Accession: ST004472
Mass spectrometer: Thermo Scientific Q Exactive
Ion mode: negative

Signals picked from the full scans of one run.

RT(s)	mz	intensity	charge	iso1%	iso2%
697	383.137	7.7e4	-	-	-
697	241.217	7.0e4	-	-	-
697	181.014	6.8e4	-	-	-
697	223.024	6.7e4	-	-	-
697	237.091	6.6e4	-	-	-
697	320.047	6.3e4	-	-	-
697	211.108	6.1e4	-	-	-
697	313.931	5.8e4	-	-	-
697	432.083	5.4e4	-	-	-
697	426.072	5.0e4	-	-	-
697	215.129	4.9e4	-	-	-
697	112.104	4.4e4	-	-	-
697	278.064	4.2e4	-	-	-
699	144.030	3.5e5	-	-	-
699	278.000	2.6e5	-	-	-
699	221.951	1.7e5	-	-	-
699	126.019	1.5e5	-	-	-
699	360.152	1.2e5	-	-	-
699	108.022	1.2e5	-	-	-
699	182.057	9.7e4	-	-	-
699	263.016	9.4e4	-	-	-
699	182.009	8.8e4	-	-	-
699	94.030	8.5e4	-	-	-
699	132.030	7.7e4	-	-	-
699	201.114	6.5e4	-	-	-
699	354.032	6.4e4	-	-	-
699	109.029	6.0e4	-	-	-
699	221.066	5.7e4	-	-	-
699	141.030	5.7e4	-	-	-
699	425.007	4.9e4	-	-	-
699	152.071	4.9e4	-	-	-
699	136.007	4.5e4	-	-	-
700	420.104	3.6e5	1	21	-
700	93.034	2.3e5	-	-	-
700	208.985	2.0e5	-	-	-
700	232.038	1.9e5	-	-	-
700	334.137	1.6e5	-	-	-
700	327.063	1.2e5	-	-	-
700	313.119	1.1e5	-	-	-
700	134.061	1.1e5	-	-	-
700	126.003	8.2e4	-	-	-
700	200.968	7.4e4	-	-	-
700	336.134	6.0e4	-	-	-
700	112.937	5.8e4	-	-	-
700	298.323	4.9e4	-	-	-
700	586.178	4.9e4	-	-	-
700	442.086	4.9e4	-	-	-
700	234.035	4.7e4	-	-	-
700	172.025	4.6e4	-	-	-
700	254.020	4.6e4	-	-	-
700	217.836	4.6e4	-	-	-
700	96.960	4.4e4	-	-	-
700	196.148	4.2e4	-	-	-
701	202.048	3.1e5	-	-	-
701	281.107	1.8e5	1	17	-
701	393.086	1.7e5	-	-	-
701	111.020	1.3e5	-	-	-
701	108.029	8.7e4	-	-	-
701	398.124	8.2e4	-	-	-
701	425.123	5.8e4	-	-	-
701	415.068	5.6e4	-	-	-
701	159.066	5.4e4	-	-	-
701	327.086	5.2e4	-	-	-
701	395.083	4.8e4	-	-	-
701	560.164	4.7e4	-	-	-
701	206.020	4.3e4	-	-	-
701	463.107	4.2e4	-	-	-
703	117.034	2.2e5	-	-	-
703	210.999	1.7e5	-	-	-
703	232.050	1.4e5	-	-	-
703	99.926	1.3e5	-	-	-
703	103.003	1.1e5	-	-	-
703	155.082	9.9e4	-	-	-
703	215.837	9.2e4	-	-	-
703	95.980	9.1e4	-	-	-
703	349.091	8.4e4	-	-	-
703	192.061	8.3e4	-	-	-
703	247.990	7.8e4	-	-	-
703	205.004	6.4e4	-	-	-
703	534.151	6.2e4	-	-	-
703	107.050	5.0e4	-	-	-
703	379.091	4.9e4	-	-	-
703	129.019	4.1e4	-	-	-
704	255.132	4.4e5	-	-	-
704	156.064	2.4e5	-	-	-
704	233.150	1.8e5	-	-	-
704	254.106	1.7e5	-	-	-
704	135.894	1.7e5	-	-	-
704	319.127	1.5e5	-	-	-
704	258.083	1.4e5	-	-	-
704	212.834	1.2e5	-	-	-
704	315.113	1.1e5	-	-	-
704	215.997	1.0e5	-	-	-
704	148.040	1.0e5	-	-	-
704	356.171	9.8e4	-	-	-
704	236.096	8.6e4	-	-	-
704	168.066	8.4e4	-	-	-
704	144.066	7.6e4	-	-	-
704	150.002	7.3e4	-	-	-
704	214.048	7.1e4	-	-	-
